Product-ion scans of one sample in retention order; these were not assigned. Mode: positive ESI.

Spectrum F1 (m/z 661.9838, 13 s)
659.984=100 / 661.983=16 / 226.955=7 / 419.829=7 / 622.025=6 / 558.135=6 / 400.038=6 / 509.740=6 / 462.884=5 / 388.865=4 / 459.922=4 / 568.816=4 / 621.832=4 / 276.877=4 / 654.624=4 / 325.900=4 / 205.058=4 / 216.925=4 / 528.153=4 / 326.024=3 / 557.727=3 / 608.907=3

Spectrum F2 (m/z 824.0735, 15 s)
644.006=100 / 203.053=66 / 645.020=16 / 304.924=9 / 593.424=8 / 695.693=7 / 716.870=7 / 564.773=7 / 654.877=7 / 646.017=6 / 746.999=6 / 107.961=6 / 346.909=6 / 366.129=6 / 387.815=6 / 465.692=6 / 638.772=6 / 666.709=6 / 203.923=6 / 432.800=6 / 584.747=6 / 668.795=6

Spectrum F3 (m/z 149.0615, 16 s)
131.000=100 / 132.002=88 / 130.082=63 / 105.009=51 / 139.027=46 / 107.003=40 / 124.999=33

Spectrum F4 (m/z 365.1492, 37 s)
339.912=100 / 331.910=77 / 290.880=69 / 254.868=63 / 106.026=54 / 273.101=54 / 319.886=51 / 356.958=51 / 325.073=46

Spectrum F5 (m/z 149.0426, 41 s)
149.056=100 / 148.039=12 / 149.029=6

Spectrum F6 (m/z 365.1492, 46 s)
133.084=100 / 341.843=89 / 152.049=68 / 277.089=65 / 324.937=65 / 300.009=54 / 333.883=43

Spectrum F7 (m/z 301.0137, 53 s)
221.059=100 / 222.061=26 / 223.052=10 / 186.084=9 / 185.078=9 / 204.033=7 / 221.956=7 / 180.027=6 / 164.074=5 / 220.054=5 / 244.030=5 / 230.995=5 / 202.101=4

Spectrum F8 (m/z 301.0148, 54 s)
221.057=100 / 301.015=19 / 223.054=18 / 186.089=13 / 222.059=9 / 185.082=5 / 202.107=5 / 204.024=3 / 187.092=3 / 229.036=2 / 211.042=1 / 270.911=1 / 278.001=1 / 184.068=1 / 242.890=1 / 107.058=1 / 168.060=1 / 186.058=1 / 262.085=1 / 219.037=1 / 220.044=1 / 238.868=1

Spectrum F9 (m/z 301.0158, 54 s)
221.058=100 / 223.054=20 / 301.016=14 / 186.086=14 / 222.060=11 / 185.080=7 / 187.091=4 / 204.033=3 / 219.044=3 / 224.061=1

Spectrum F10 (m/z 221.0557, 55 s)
221.057=100 / 186.103=17 / 216.963=13 / 185.077=12 / 187.087=10 / 190.952=10 / 204.029=9 / 101.054=8 / 92.978=7 / 102.962=7 / 170.059=7 / 192.027=7 / 159.064=6 / 184.072=6 / 180.947=6 / 157.946=5

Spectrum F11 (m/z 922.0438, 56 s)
622.029=100 / 623.035=22 / 788.816=6 / 234.078=6 / 765.568=5 / 794.260=5 / 288.982=5 / 302.020=5 / 413.954=4 / 83.015=4 / 301.013=4 / 477.987=4 / 744.969=4 / 221.073=4 / 705.836=4 / 755.298=4 / 887.966=4 / 525.093=4 / 720.865=4 / 736.962=4 / 521.380=4 / 539.935=4

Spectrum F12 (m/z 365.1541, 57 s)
243.038=100 / 244.011=86 / 305.132=86 / 342.017=81 / 307.094=73 / 291.097=70 / 246.955=62 / 290.945=59 / 292.990=51

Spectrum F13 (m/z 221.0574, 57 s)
221.058=100 / 186.087=24 / 216.973=10 / 214.930=8 / 92.975=5 / 160.963=5 / 193.124=5 / 219.032=5 / 115.990=4 / 160.085=4 / 177.047=4 / 116.968=3 / 184.059=3

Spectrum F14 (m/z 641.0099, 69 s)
602.014=100 / 530.832=38 / 448.808=35 / 597.758=33 / 534.855=32 / 370.917=30 / 641.005=30 / 295.150=29 / 614.741=28 / 472.817=26 / 547.029=26 / 506.839=24 / 582.021=24 / 583.729=24 / 555.829=23 / 582.896=23 / 337.116=22 / 490.728=22 / 622.031=21 / 542.021=20

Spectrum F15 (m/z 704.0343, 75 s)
644.013=100 / 644.998=26 / 602.014=12 / 646.005=9 / 83.015=8 / 633.853=7 / 644.088=6 / 333.926=6 / 367.425=6 / 554.784=6 / 526.712=5 / 643.508=5 / 616.726=5 / 410.129=5 / 601.234=4 / 622.022=4 / 644.875=4 / 594.693=4 / 340.942=4 / 407.051=4 / 564.736=4 / 602.366=4

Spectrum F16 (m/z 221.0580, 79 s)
221.057=100 / 186.091=13 / 185.083=12 / 180.111=6 / 195.014=5 / 191.038=5 / 169.055=4 / 154.954=3 / 159.945=3

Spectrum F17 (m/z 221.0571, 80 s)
221.057=100 / 186.087=29 / 170.067=9 / 185.082=5 / 206.055=5 / 161.894=4 / 157.077=4 / 125.977=3 / 175.969=3 / 178.971=3

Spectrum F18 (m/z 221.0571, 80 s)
221.058=100 / 186.088=36 / 185.080=12 / 157.068=11 / 187.092=9 / 217.055=6 / 216.974=4 / 199.958=4

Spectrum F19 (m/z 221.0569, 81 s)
221.058=100 / 186.086=20 / 185.081=6 / 170.073=4 / 161.057=3 / 179.004=3 / 196.905=3 / 216.925=3 / 179.117=3 / 188.974=3 / 215.018=2 / 186.917=2

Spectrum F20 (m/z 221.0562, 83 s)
221.057=100 / 186.087=32 / 185.078=5 / 84.956=3 / 183.062=3 / 163.021=3 / 158.069=3 / 186.049=2 / 215.964=2

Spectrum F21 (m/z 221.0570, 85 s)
221.058=100 / 186.089=38 / 185.071=4 / 135.114=4 / 187.093=4 / 132.966=3 / 105.027=3 / 185.002=3 / 192.974=3 / 196.934=3 / 169.062=3 / 174.980=2

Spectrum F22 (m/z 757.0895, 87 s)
644.006=100 / 622.031=13 / 713.968=10 / 376.940=9 / 448.813=8 / 388.884=7 / 645.012=7 / 751.104=7 / 234.083=7 / 648.780=7 / 668.662=7 / 697.959=6 / 578.795=6 / 643.189=6 / 645.862=6 / 576.921=5 / 460.684=5

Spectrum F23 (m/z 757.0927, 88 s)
644.008=100 / 645.009=18 / 136.070=16 / 138.064=9 / 203.059=6 / 602.043=6 / 644.109=6 / 692.830=5 / 419.983=5 / 446.738=5 / 573.823=5 / 510.771=5 / 586.845=5 / 622.020=4 / 687.397=4 / 337.099=4 / 580.745=4 / 643.916=4 / 715.957=4

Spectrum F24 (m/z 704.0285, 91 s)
644.011=100 / 645.010=32 / 315.072=7 / 582.315=7 / 397.859=6 / 412.905=6 / 600.843=6 / 512.719=5 / 644.079=5 / 574.267=4 / 622.021=4 / 80.941=4 / 619.222=4 / 616.186=4 / 624.806=4 / 526.376=4 / 362.850=4 / 602.022=4 / 365.129=3 / 84.906=3 / 685.983=3

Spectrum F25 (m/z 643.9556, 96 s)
641.007=100 / 602.021=48 / 558.752=30 / 590.729=30 / 601.986=22 / 309.945=20 / 466.805=19 / 595.875=19 / 603.034=19 / 622.012=17 / 466.859=15 / 497.994=15 / 516.012=15 / 502.819=14

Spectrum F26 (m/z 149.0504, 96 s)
122.018=100 / 84.951=70

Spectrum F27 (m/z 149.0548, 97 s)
149.057=100 / 105.027=12 / 84.954=8 / 101.982=7 / 119.939=7 / 131.968=6

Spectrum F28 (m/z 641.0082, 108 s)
602.024=100 / 641.012=93 / 297.161=58 / 581.967=45 / 83.017=43 / 568.711=43 / 187.006=42 / 440.872=35 / 558.750=35 / 293.161=30 / 337.096=30 / 562.003=28 / 603.044=28 / 632.429=27

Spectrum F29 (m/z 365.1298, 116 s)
323.892=100 / 243.103=65 / 315.948=51 / 328.021=39 / 336.895=38 / 233.165=30 / 82.928=29 / 319.960=22 / 207.951=21

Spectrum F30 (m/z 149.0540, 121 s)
105.026=100 / 99.015=93 / 86.012=89

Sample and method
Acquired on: maXis
Run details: run type: blank
Project: DrugMetabolism
